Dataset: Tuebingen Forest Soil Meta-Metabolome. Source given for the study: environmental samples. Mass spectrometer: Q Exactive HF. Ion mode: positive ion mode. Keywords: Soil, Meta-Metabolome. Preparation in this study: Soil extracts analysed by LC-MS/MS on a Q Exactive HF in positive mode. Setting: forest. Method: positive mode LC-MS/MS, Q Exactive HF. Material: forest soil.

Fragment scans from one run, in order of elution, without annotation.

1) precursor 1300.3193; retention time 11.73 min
| m/z | rel. int. |
|---|---|
| 90.977 | 29 |
| 129.988 | 12 |
| 158.964 | 25 |
| 217.028 | 57 |
| 225.044 | 9 |
| 226.951 | 64 |
| 265.962 | 22 |
| 285.011 | 19 |
| 286.011 | 19 |
| 287.008 | 17 |
| 299.062 | 24 |
| 300.064 | 16 |
| 301.060 | 23 |
| 303.320 | 14 |
| 325.067 | 10 |
| 325.314 | 10 |
| 355.069 | 9 |
| 356.071 | 14 |
| 357.069 | 17 |
| 358.069 | 14 |
| 359.029 | 11 |
| 360.030 | 14 |
| 361.026 | 18 |
| 362.927 | 16 |
| 430.918 | 10 |
| 1285.294 | 19 |
| 1286.276 | 11 |
| 1300.321 | 999 |

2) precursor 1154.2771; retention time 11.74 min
| m/z | rel. int. |
|---|---|
| 90.977 | 50 |
| 91.058 | 52 |
| 158.964 | 44 |
| 167.056 | 25 |
| 226.952 | 92 |
| 240.830 | 15 |
| 259.828 | 14 |
| 270.977 | 28 |
| 279.293 | 14 |
| 286.013 | 23 |
| 287.009 | 45 |
| 288.805 | 26 |
| 299.062 | 32 |
| 300.064 | 27 |
| 301.061 | 30 |
| 303.328 | 40 |
| 355.068 | 18 |
| 357.066 | 23 |
| 358.068 | 20 |
| 359.027 | 25 |
| 360.028 | 21 |
| 361.026 | 29 |
| 430.916 | 21 |
| 886.827 | 17 |
| 1013.686 | 16 |
| 1154.279 | 999 |

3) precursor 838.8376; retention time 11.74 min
| m/z | rel. int. |
|---|---|
| 59.050 | 32 |
| 74.097 | 404 |
| 90.977 | 520 |
| 158.964 | 494 |
| 226.951 | 999 |
| 227.955 | 32 |
| 294.939 | 47 |
| 362.926 | 193 |
| 430.914 | 58 |

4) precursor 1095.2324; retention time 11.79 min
| m/z | rel. int. |
|---|---|
| 90.977 | 400 |
| 91.058 | 146 |
| 129.987 | 196 |
| 158.964 | 432 |
| 167.055 | 138 |
| 172.955 | 999 |
| 174.953 | 517 |
| 175.957 | 81 |
| 225.042 | 210 |
| 226.951 | 624 |
| 239.093 | 66 |
| 247.800 | 55 |
| 265.962 | 207 |
| 283.028 | 53 |
| 285.009 | 117 |
| 299.061 | 195 |
| 302.685 | 56 |
| 303.308 | 68 |
| 303.341 | 125 |
| 320.990 | 96 |
| 321.992 | 60 |
| 344.974 | 64 |
| 359.028 | 126 |
| 362.927 | 164 |
| 401.935 | 62 |
| 430.913 | 109 |
| 719.909 | 59 |

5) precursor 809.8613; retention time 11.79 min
| m/z | rel. int. |
|---|---|
| 57.071 | 146 |
| 60.045 | 34 |
| 62.982 | 47 |
| 74.097 | 999 |
| 75.100 | 32 |
| 90.977 | 300 |
| 129.988 | 395 |
| 158.964 | 264 |
| 197.974 | 107 |
| 226.951 | 352 |
| 265.962 | 458 |
| 266.965 | 33 |
| 401.936 | 30 |

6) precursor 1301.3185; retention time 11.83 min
| m/z | rel. int. |
|---|---|
| 90.977 | 25 |
| 129.988 | 11 |
| 144.920 | 9 |
| 145.124 | 6 |
| 158.964 | 21 |
| 167.056 | 8 |
| 217.016 | 32 |
| 217.042 | 13 |
| 226.952 | 62 |
| 265.964 | 11 |
| 285.009 | 9 |
| 286.009 | 7 |
| 287.011 | 10 |
| 299.062 | 15 |
| 301.060 | 8 |
| 303.316 | 10 |
| 303.349 | 7 |
| 325.314 | 9 |
| 325.352 | 7 |
| 356.071 | 6 |
| 357.069 | 10 |
| 359.027 | 6 |
| 361.027 | 7 |
| 362.929 | 11 |
| 363.023 | 6 |
| 430.912 | 9 |
| 441.744 | 6 |
| 1301.320 | 999 |

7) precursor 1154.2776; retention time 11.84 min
| m/z | rel. int. |
|---|---|
| 90.977 | 45 |
| 91.058 | 52 |
| 129.987 | 17 |
| 135.003 | 22 |
| 158.964 | 58 |
| 167.057 | 20 |
| 226.040 | 17 |
| 226.952 | 83 |
| 265.963 | 18 |
| 270.979 | 22 |
| 285.012 | 22 |
| 286.009 | 28 |
| 288.008 | 24 |
| 299.063 | 41 |
| 300.062 | 23 |
| 301.059 | 32 |
| 303.318 | 30 |
| 303.353 | 18 |
| 355.069 | 18 |
| 357.069 | 42 |
| 358.069 | 21 |
| 359.028 | 24 |
| 360.028 | 22 |
| 361.026 | 28 |
| 362.028 | 18 |
| 513.005 | 14 |
| 549.967 | 16 |
| 1154.279 | 999 |

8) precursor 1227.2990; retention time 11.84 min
| m/z | rel. int. |
|---|---|
| 90.977 | 80 |
| 129.987 | 35 |
| 158.964 | 85 |
| 226.951 | 162 |
| 265.962 | 30 |
| 299.063 | 17 |
| 301.060 | 21 |
| 303.315 | 31 |
| 303.347 | 26 |
| 362.926 | 31 |
| 627.117 | 17 |
| 687.964 | 19 |
| 1227.299 | 999 |

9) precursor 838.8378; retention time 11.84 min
| m/z | rel. int. |
|---|---|
| 74.097 | 397 |
| 90.977 | 528 |
| 158.964 | 542 |
| 216.873 | 59 |
| 226.951 | 999 |
| 227.954 | 31 |
| 294.939 | 56 |
| 362.926 | 169 |
| 430.914 | 54 |

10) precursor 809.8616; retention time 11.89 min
| m/z | rel. int. |
|---|---|
| 57.071 | 138 |
| 62.982 | 30 |
| 74.097 | 999 |
| 90.977 | 343 |
| 95.086 | 30 |
| 129.988 | 426 |
| 158.964 | 216 |
| 197.975 | 106 |
| 217.108 | 111 |
| 226.951 | 425 |
| 265.962 | 481 |
| 401.936 | 33 |

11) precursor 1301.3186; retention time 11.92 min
| m/z | rel. int. |
|---|---|
| 90.977 | 19 |
| 129.987 | 6 |
| 144.920 | 8 |
| 158.964 | 26 |
| 216.923 | 6 |
| 217.025 | 39 |
| 226.952 | 45 |
| 265.963 | 13 |
| 285.010 | 9 |
| 287.007 | 6 |
| 299.063 | 5 |
| 300.063 | 5 |
| 301.063 | 6 |
| 303.310 | 5 |
| 303.344 | 6 |
| 325.314 | 7 |
| 325.352 | 7 |
| 357.069 | 9 |
| 361.027 | 7 |
| 362.925 | 7 |
| 430.919 | 6 |
| 963.804 | 6 |
| 1286.295 | 9 |
| 1287.294 | 7 |
| 1301.320 | 999 |

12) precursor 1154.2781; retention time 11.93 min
| m/z | rel. int. |
|---|---|
| 90.977 | 46 |
| 91.058 | 33 |
| 129.988 | 14 |
| 135.003 | 23 |
| 158.965 | 42 |
| 167.056 | 29 |
| 169.052 | 16 |
| 225.043 | 18 |
| 226.952 | 70 |
| 227.042 | 15 |
| 270.977 | 29 |
| 285.008 | 18 |
| 287.009 | 26 |
| 299.062 | 20 |
| 301.063 | 27 |
| 303.058 | 17 |
| 303.306 | 15 |
| 303.340 | 31 |
| 324.147 | 14 |
| 357.069 | 20 |
| 361.027 | 23 |
| 362.031 | 17 |
| 495.592 | 14 |
| 589.254 | 13 |
| 596.373 | 15 |
| 774.408 | 15 |
| 1139.257 | 20 |
| 1154.280 | 999 |

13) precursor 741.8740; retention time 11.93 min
| m/z | rel. int. |
|---|---|
| 57.071 | 110 |
| 59.050 | 46 |
| 62.983 | 110 |
| 69.071 | 31 |
| 71.086 | 43 |
| 74.097 | 480 |
| 75.100 | 31 |
| 81.071 | 46 |
| 85.102 | 38 |
| 85.999 | 43 |
| 90.977 | 722 |
| 95.086 | 47 |
| 129.988 | 999 |
| 130.991 | 33 |
| 158.964 | 504 |
| 197.975 | 313 |
| 198.956 | 45 |
| 200.952 | 43 |
| 226.951 | 677 |
| 232.965 | 32 |
| 265.962 | 894 |
| 266.965 | 68 |
| 303.314 | 92 |

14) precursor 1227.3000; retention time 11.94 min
| m/z | rel. int. |
|---|---|
| 90.977 | 77 |
| 91.058 | 17 |
| 129.988 | 27 |
| 158.964 | 77 |
| 217.115 | 104 |
| 217.141 | 27 |
| 226.951 | 151 |
| 265.963 | 32 |
| 303.308 | 16 |
| 303.343 | 29 |
| 362.926 | 40 |
| 430.913 | 20 |
| 476.478 | 16 |
| 1227.299 | 999 |

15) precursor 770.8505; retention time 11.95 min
| m/z | rel. int. |
|---|---|
| 57.071 | 36 |
| 74.097 | 105 |
| 90.977 | 695 |
| 158.964 | 600 |
| 226.951 | 999 |
| 227.955 | 44 |
| 294.939 | 33 |
| 362.926 | 97 |

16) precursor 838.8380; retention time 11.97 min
| m/z | rel. int. |
|---|---|
| 74.097 | 317 |
| 90.977 | 488 |
| 158.964 | 526 |
| 226.951 | 999 |
| 227.955 | 32 |
| 294.938 | 56 |
| 362.926 | 171 |
| 430.913 | 59 |

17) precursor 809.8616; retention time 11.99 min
| m/z | rel. int. |
|---|---|
| 57.071 | 130 |
| 62.982 | 43 |
| 74.097 | 999 |
| 75.100 | 33 |
| 90.977 | 349 |
| 129.988 | 462 |
| 158.964 | 255 |
| 197.974 | 93 |
| 226.952 | 390 |
| 265.962 | 431 |
| 266.965 | 35 |

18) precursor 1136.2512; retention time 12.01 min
| m/z | rel. int. |
|---|---|
| 82.042 | 21 |
| 90.977 | 109 |
| 91.058 | 52 |
| 129.987 | 49 |
| 158.964 | 110 |
| 182.235 | 27 |
| 226.951 | 174 |
| 287.007 | 32 |
| 299.061 | 36 |
| 320.865 | 43 |
| 357.068 | 40 |
| 359.028 | 30 |
| 362.928 | 36 |
| 366.347 | 25 |
| 468.504 | 29 |
| 623.738 | 24 |
| 1136.250 | 999 |

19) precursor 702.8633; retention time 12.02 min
| m/z | rel. int. |
|---|---|
| 74.097 | 46 |
| 89.060 | 49 |
| 90.977 | 721 |
| 158.964 | 625 |
| 226.951 | 999 |
| 227.955 | 42 |
| 362.926 | 49 |

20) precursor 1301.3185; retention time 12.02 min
| m/z | rel. int. |
|---|---|
| 90.977 | 20 |
| 129.988 | 8 |
| 144.920 | 9 |
| 158.964 | 15 |
| 167.056 | 5 |
| 216.922 | 5 |
| 226.952 | 38 |
| 265.963 | 8 |
| 285.012 | 7 |
| 286.012 | 6 |
| 287.007 | 7 |
| 299.063 | 6 |
| 300.064 | 6 |
| 301.060 | 12 |
| 325.312 | 10 |
| 357.070 | 9 |
| 361.027 | 7 |
| 362.928 | 6 |
| 430.917 | 6 |
| 1286.301 | 10 |
| 1301.319 | 999 |

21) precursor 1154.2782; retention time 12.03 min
| m/z | rel. int. |
|---|---|
| 90.977 | 52 |
| 91.058 | 40 |
| 129.988 | 16 |
| 135.003 | 27 |
| 158.964 | 48 |
| 167.055 | 25 |
| 225.043 | 16 |
| 226.952 | 96 |
| 227.043 | 13 |
| 265.967 | 13 |
| 270.978 | 25 |
| 285.010 | 16 |
| 287.009 | 27 |
| 299.065 | 17 |
| 301.060 | 20 |
| 303.326 | 35 |
| 355.070 | 28 |
| 356.070 | 20 |
| 357.070 | 28 |
| 358.069 | 19 |
| 359.027 | 18 |
| 361.030 | 13 |
| 362.026 | 15 |
| 362.927 | 14 |
| 613.896 | 15 |
| 809.480 | 13 |
| 1139.265 | 13 |
| 1154.278 | 999 |

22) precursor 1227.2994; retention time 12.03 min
| m/z | rel. int. |
|---|---|
| 90.977 | 88 |
| 91.058 | 17 |
| 129.987 | 23 |
| 158.964 | 56 |
| 216.923 | 16 |
| 226.951 | 159 |
| 265.963 | 26 |
| 285.010 | 21 |
| 303.315 | 47 |
| 303.354 | 29 |
| 362.924 | 34 |
| 430.917 | 25 |
| 498.898 | 21 |
| 1211.277 | 15 |
| 1227.299 | 999 |

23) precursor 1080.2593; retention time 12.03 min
| m/z | rel. int. |
|---|---|
| 90.977 | 344 |
| 91.058 | 105 |
| 120.026 | 37 |
| 120.137 | 56 |
| 129.988 | 379 |
| 158.964 | 405 |
| 167.055 | 44 |
| 197.975 | 127 |
| 217.022 | 240 |
| 225.043 | 86 |
| 226.044 | 41 |
| 226.951 | 842 |
| 243.070 | 37 |
| 265.962 | 590 |
| 287.008 | 36 |
| 294.941 | 37 |
| 299.060 | 120 |
| 300.064 | 49 |
| 301.061 | 97 |
| 303.315 | 49 |
| 303.352 | 36 |
| 333.950 | 49 |
| 361.031 | 34 |
| 362.924 | 181 |
| 401.938 | 174 |
| 430.914 | 153 |
| 469.925 | 109 |
| 1080.259 | 999 |

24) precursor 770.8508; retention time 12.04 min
| m/z | rel. int. |
|---|---|
| 74.097 | 93 |
| 90.977 | 622 |
| 158.964 | 593 |
| 226.951 | 999 |
| 227.955 | 33 |
| 294.939 | 41 |
| 362.926 | 93 |

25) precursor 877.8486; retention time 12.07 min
| m/z | rel. int. |
|---|---|
| 62.982 | 71 |
| 73.047 | 32 |
| 74.097 | 797 |
| 90.977 | 592 |
| 91.059 | 42 |
| 129.987 | 743 |
| 158.964 | 606 |
| 197.975 | 268 |
| 198.956 | 37 |
| 220.083 | 67 |
| 220.106 | 66 |
| 226.951 | 999 |
| 226.977 | 70 |
| 265.962 | 876 |
| 266.964 | 46 |
| 294.937 | 35 |
| 332.099 | 36 |
| 333.950 | 31 |
| 362.925 | 124 |
| 401.937 | 139 |
| 403.935 | 45 |
| 430.909 | 35 |
| 469.921 | 50 |
| 777.404 | 41 |

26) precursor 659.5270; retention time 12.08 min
| m/z | rel. int. |
|---|---|
| 57.071 | 200 |
| 74.097 | 874 |
| 75.100 | 44 |
| 226.098 | 31 |
| 250.062 | 31 |
| 282.162 | 39 |
| 306.125 | 168 |
| 362.188 | 353 |
| 363.191 | 85 |
| 418.250 | 515 |
| 419.253 | 155 |
| 474.313 | 999 |
| 475.316 | 361 |
| 476.319 | 68 |
| 530.375 | 487 |
| 531.379 | 204 |
| 532.380 | 32 |
| 586.438 | 210 |
| 587.440 | 102 |

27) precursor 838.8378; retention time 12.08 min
| m/z | rel. int. |
|---|---|
| 74.097 | 315 |
| 90.977 | 469 |
| 158.964 | 499 |
| 226.951 | 999 |
| 227.954 | 39 |
| 294.939 | 48 |
| 362.926 | 174 |
| 430.913 | 54 |

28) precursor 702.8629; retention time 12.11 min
| m/z | rel. int. |
|---|---|
| 74.097 | 58 |
| 89.060 | 46 |
| 90.977 | 723 |
| 158.964 | 603 |
| 226.951 | 999 |
| 227.955 | 46 |
| 362.926 | 43 |

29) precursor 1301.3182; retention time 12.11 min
| m/z | rel. int. |
|---|---|
| 90.977 | 16 |
| 129.988 | 7 |
| 144.919 | 11 |
| 144.931 | 6 |
| 158.964 | 20 |
| 167.056 | 8 |
| 225.043 | 7 |
| 226.951 | 36 |
| 285.009 | 6 |
| 287.009 | 6 |
| 299.063 | 6 |
| 301.060 | 11 |
| 303.308 | 8 |
| 303.349 | 10 |
| 325.311 | 9 |
| 325.815 | 5 |
| 355.070 | 6 |
| 356.071 | 8 |
| 357.068 | 7 |
| 360.029 | 6 |
| 361.026 | 8 |
| 362.927 | 8 |
| 1286.295 | 9 |
| 1287.290 | 5 |
| 1301.320 | 999 |

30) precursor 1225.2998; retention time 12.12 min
| m/z | rel. int. |
|---|---|
| 90.977 | 99 |
| 91.058 | 56 |
| 129.988 | 21 |
| 136.140 | 30 |
| 158.964 | 89 |
| 167.055 | 37 |
| 225.043 | 31 |
| 226.951 | 182 |
| 265.961 | 33 |
| 285.010 | 59 |
| 286.008 | 26 |
| 287.007 | 32 |
| 288.010 | 21 |
| 299.063 | 49 |
| 300.061 | 40 |
| 301.060 | 52 |
| 303.333 | 44 |
| 316.666 | 19 |
| 355.073 | 34 |
| 356.071 | 20 |
| 357.069 | 29 |
| 358.075 | 24 |
| 359.027 | 35 |
| 360.027 | 32 |
| 361.028 | 46 |
| 362.926 | 36 |
| 430.912 | 33 |
| 1225.299 | 999 |

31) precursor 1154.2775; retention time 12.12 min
| m/z | rel. int. |
|---|---|
| 90.977 | 52 |
| 91.058 | 36 |
| 135.004 | 24 |
| 140.068 | 12 |
| 158.964 | 53 |
| 225.042 | 13 |
| 226.952 | 83 |
| 270.978 | 29 |
| 285.009 | 24 |
| 287.008 | 24 |
| 289.056 | 13 |
| 299.064 | 25 |
| 300.062 | 19 |
| 301.061 | 18 |
| 355.070 | 15 |
| 357.071 | 21 |
| 359.027 | 15 |
| 361.026 | 23 |
| 362.925 | 13 |
| 546.531 | 13 |
| 628.177 | 12 |
| 848.096 | 12 |
| 961.847 | 13 |
| 1005.282 | 11 |
| 1100.356 | 16 |
| 1154.279 | 999 |

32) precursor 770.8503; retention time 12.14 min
| m/z | rel. int. |
|---|---|
| 74.097 | 79 |
| 90.977 | 664 |
| 158.964 | 601 |
| 226.951 | 999 |
| 227.955 | 38 |
| 294.938 | 36 |
| 362.926 | 102 |

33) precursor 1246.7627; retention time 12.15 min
| m/z | rel. int. |
|---|---|
| 90.977 | 214 |
| 129.987 | 31 |
| 158.964 | 348 |
| 217.857 | 35 |
| 226.951 | 999 |
| 265.962 | 32 |
| 294.938 | 48 |
| 362.926 | 315 |
| 430.913 | 310 |
| 498.901 | 86 |
| 566.890 | 64 |

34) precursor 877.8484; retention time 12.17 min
| m/z | rel. int. |
|---|---|
| 62.982 | 53 |
| 74.097 | 908 |
| 84.026 | 38 |
| 90.977 | 588 |
| 129.988 | 808 |
| 158.964 | 646 |
| 170.206 | 33 |
| 173.214 | 40 |
| 197.975 | 214 |
| 198.957 | 40 |
| 226.951 | 999 |
| 227.954 | 60 |
| 265.962 | 947 |
| 266.965 | 88 |
| 294.939 | 43 |
| 362.925 | 130 |
| 401.936 | 148 |
| 443.007 | 33 |
| 459.520 | 39 |
| 601.156 | 44 |
| 824.553 | 42 |

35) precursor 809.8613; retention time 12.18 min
| m/z | rel. int. |
|---|---|
| 57.071 | 170 |
| 62.982 | 68 |
| 74.097 | 999 |
| 75.100 | 40 |
| 90.977 | 489 |
| 129.988 | 550 |
| 158.964 | 350 |
| 197.975 | 127 |
| 198.955 | 36 |
| 226.928 | 30 |
| 226.951 | 509 |
| 265.962 | 555 |
| 266.966 | 47 |
| 401.936 | 45 |

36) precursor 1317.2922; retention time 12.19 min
| m/z | rel. int. |
|---|---|
| 129.987 | 198 |
| 158.965 | 384 |
| 217.887 | 357 |
| 226.928 | 75 |
| 226.951 | 999 |
| 228.954 | 77 |
| 265.961 | 291 |
| 294.938 | 76 |
| 362.925 | 216 |
| 374.446 | 52 |
| 401.935 | 100 |
| 430.913 | 189 |
| 469.919 | 97 |
| 498.899 | 100 |
| 1107.579 | 61 |

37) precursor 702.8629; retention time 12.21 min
| m/z | rel. int. |
|---|---|
| 74.097 | 52 |
| 89.060 | 42 |
| 90.977 | 752 |
| 158.964 | 638 |
| 226.951 | 999 |
| 227.955 | 40 |
| 362.926 | 52 |

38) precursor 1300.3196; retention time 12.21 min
| m/z | rel. int. |
|---|---|
| 90.977 | 25 |
| 91.058 | 11 |
| 158.964 | 24 |
| 167.055 | 16 |
| 226.951 | 50 |
| 265.963 | 13 |
| 285.008 | 22 |
| 286.010 | 11 |
| 287.009 | 14 |
| 299.063 | 15 |
| 300.063 | 12 |
| 301.061 | 13 |
| 303.325 | 17 |
| 325.065 | 9 |
| 325.312 | 10 |
| 355.070 | 12 |
| 356.070 | 10 |
| 357.070 | 16 |
| 358.069 | 11 |
| 359.028 | 13 |
| 360.030 | 15 |
| 361.026 | 22 |
| 362.028 | 10 |
| 362.926 | 13 |
| 430.914 | 8 |
| 1285.308 | 9 |
| 1286.307 | 11 |
| 1300.321 | 999 |

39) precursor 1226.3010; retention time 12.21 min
| m/z | rel. int. |
|---|---|
| 90.977 | 89 |
| 91.058 | 16 |
| 129.988 | 22 |
| 158.964 | 72 |
| 226.951 | 153 |
| 265.963 | 30 |
| 285.008 | 21 |
| 299.062 | 17 |
| 301.063 | 13 |
| 303.314 | 41 |
| 357.067 | 21 |
| 361.025 | 21 |
| 362.926 | 21 |
| 430.914 | 25 |
| 827.559 | 13 |
| 1211.275 | 19 |
| 1226.300 | 999 |

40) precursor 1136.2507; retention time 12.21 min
| m/z | rel. int. |
|---|---|
| 78.962 | 21 |
| 90.977 | 110 |
| 91.058 | 53 |
| 103.958 | 22 |
| 129.988 | 51 |
| 136.054 | 22 |
| 158.965 | 87 |
| 189.976 | 24 |
| 226.951 | 145 |
| 252.877 | 50 |
| 265.963 | 47 |
| 285.009 | 29 |
| 301.060 | 28 |
| 303.312 | 42 |
| 303.351 | 57 |
| 320.865 | 48 |
| 356.069 | 27 |
| 357.069 | 42 |
| 362.925 | 35 |
| 577.472 | 28 |
| 1136.250 | 999 |

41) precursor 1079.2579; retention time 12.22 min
| m/z | rel. int. |
|---|---|
| 90.977 | 294 |
| 91.058 | 149 |
| 119.914 | 40 |
| 120.026 | 52 |
| 129.987 | 315 |
| 149.045 | 49 |
| 158.964 | 333 |
| 167.056 | 85 |
| 197.975 | 98 |
| 225.041 | 171 |
| 225.064 | 39 |
| 226.041 | 53 |
| 226.951 | 759 |
| 243.070 | 51 |
| 265.962 | 520 |
| 285.010 | 48 |
| 287.007 | 76 |
| 294.939 | 43 |
| 299.060 | 181 |
| 300.064 | 96 |
| 301.060 | 124 |
| 302.063 | 56 |
| 361.028 | 39 |
| 362.926 | 163 |
| 401.939 | 160 |
| 430.917 | 88 |
| 469.925 | 96 |
| 1079.260 | 999 |

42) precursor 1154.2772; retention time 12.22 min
| m/z | rel. int. |
|---|---|
| 87.034 | 11 |
| 90.977 | 39 |
| 91.058 | 48 |
| 129.988 | 13 |
| 135.003 | 24 |
| 158.964 | 33 |
| 167.056 | 16 |
| 223.193 | 11 |
| 225.042 | 13 |
| 226.951 | 86 |
| 235.905 | 13 |
| 270.979 | 24 |
| 285.010 | 16 |
| 286.009 | 16 |
| 287.008 | 32 |
| 288.807 | 16 |
| 289.052 | 15 |
| 300.059 | 15 |
| 301.061 | 25 |
| 302.164 | 13 |
| 357.069 | 28 |
| 358.073 | 18 |
| 362.027 | 13 |
| 404.795 | 14 |
| 1154.279 | 999 |

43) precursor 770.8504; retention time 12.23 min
| m/z | rel. int. |
|---|---|
| 74.097 | 75 |
| 90.977 | 592 |
| 158.964 | 557 |
| 226.951 | 999 |
| 227.955 | 39 |
| 294.939 | 39 |
| 362.926 | 107 |

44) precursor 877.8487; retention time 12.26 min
| m/z | rel. int. |
|---|---|
| 62.982 | 63 |
| 74.097 | 919 |
| 75.100 | 30 |
| 90.977 | 673 |
| 119.041 | 32 |
| 129.988 | 743 |
| 158.964 | 565 |
| 197.975 | 231 |
| 198.956 | 37 |
| 226.951 | 999 |
| 226.977 | 55 |
| 265.962 | 818 |
| 266.966 | 80 |
| 294.941 | 40 |
| 333.951 | 48 |
| 362.926 | 125 |
| 401.937 | 128 |
| 469.923 | 37 |
| 593.430 | 31 |
| 677.932 | 34 |

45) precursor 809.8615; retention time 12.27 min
| m/z | rel. int. |
|---|---|
| 57.071 | 153 |
| 62.982 | 40 |
| 74.097 | 999 |
| 75.100 | 38 |
| 90.977 | 360 |
| 129.988 | 445 |
| 158.964 | 261 |
| 197.975 | 131 |
| 217.851 | 88 |
| 226.951 | 433 |
| 265.962 | 442 |
| 401.935 | 30 |

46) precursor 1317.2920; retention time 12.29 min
| m/z | rel. int. |
|---|---|
| 92.099 | 47 |
| 129.988 | 122 |
| 143.967 | 43 |
| 144.142 | 51 |
| 158.964 | 340 |
| 206.215 | 50 |
| 219.115 | 188 |
| 226.927 | 80 |
| 226.951 | 999 |
| 227.955 | 66 |
| 228.958 | 54 |
| 265.961 | 265 |
| 294.940 | 50 |
| 303.321 | 55 |
| 362.927 | 174 |
| 401.937 | 93 |
| 430.913 | 129 |
| 469.925 | 80 |

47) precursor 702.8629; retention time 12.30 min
| m/z | rel. int. |
|---|---|
| 74.097 | 40 |
| 89.060 | 39 |
| 90.977 | 711 |
| 158.964 | 618 |
| 226.951 | 999 |
| 227.955 | 40 |
| 362.926 | 45 |

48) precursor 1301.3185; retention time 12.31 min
| m/z | rel. int. |
|---|---|
| 90.977 | 10 |
| 144.919 | 10 |
| 158.964 | 15 |
| 226.951 | 32 |
| 265.963 | 7 |
| 285.010 | 6 |
| 287.008 | 7 |
| 301.060 | 7 |
| 303.349 | 7 |
| 325.310 | 9 |
| 357.069 | 6 |
| 361.026 | 6 |
| 362.928 | 7 |
| 430.916 | 7 |
| 1286.295 | 9 |
| 1287.308 | 7 |
| 1288.286 | 6 |
| 1301.319 | 999 |

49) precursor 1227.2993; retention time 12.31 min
| m/z | rel. int. |
|---|---|
| 90.977 | 70 |
| 150.197 | 11 |
| 158.964 | 62 |
| 174.041 | 11 |
| 216.924 | 11 |
| 226.951 | 158 |
| 303.331 | 30 |
| 362.925 | 25 |
| 430.913 | 25 |
| 891.645 | 12 |
| 1212.258 | 16 |
| 1227.299 | 999 |

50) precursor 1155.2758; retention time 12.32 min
| m/z | rel. int. |
|---|---|
| 90.977 | 41 |
| 91.058 | 13 |
| 135.004 | 24 |
| 146.992 | 10 |
| 158.964 | 45 |
| 167.054 | 13 |
| 226.951 | 78 |
| 265.962 | 17 |
| 285.010 | 17 |
| 849.335 | 12 |
| 975.374 | 12 |
| 1155.275 | 999 |

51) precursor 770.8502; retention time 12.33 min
| m/z | rel. int. |
|---|---|
| 74.097 | 73 |
| 90.977 | 608 |
| 158.964 | 552 |
| 226.951 | 999 |
| 227.955 | 39 |
| 294.939 | 37 |
| 362.926 | 91 |
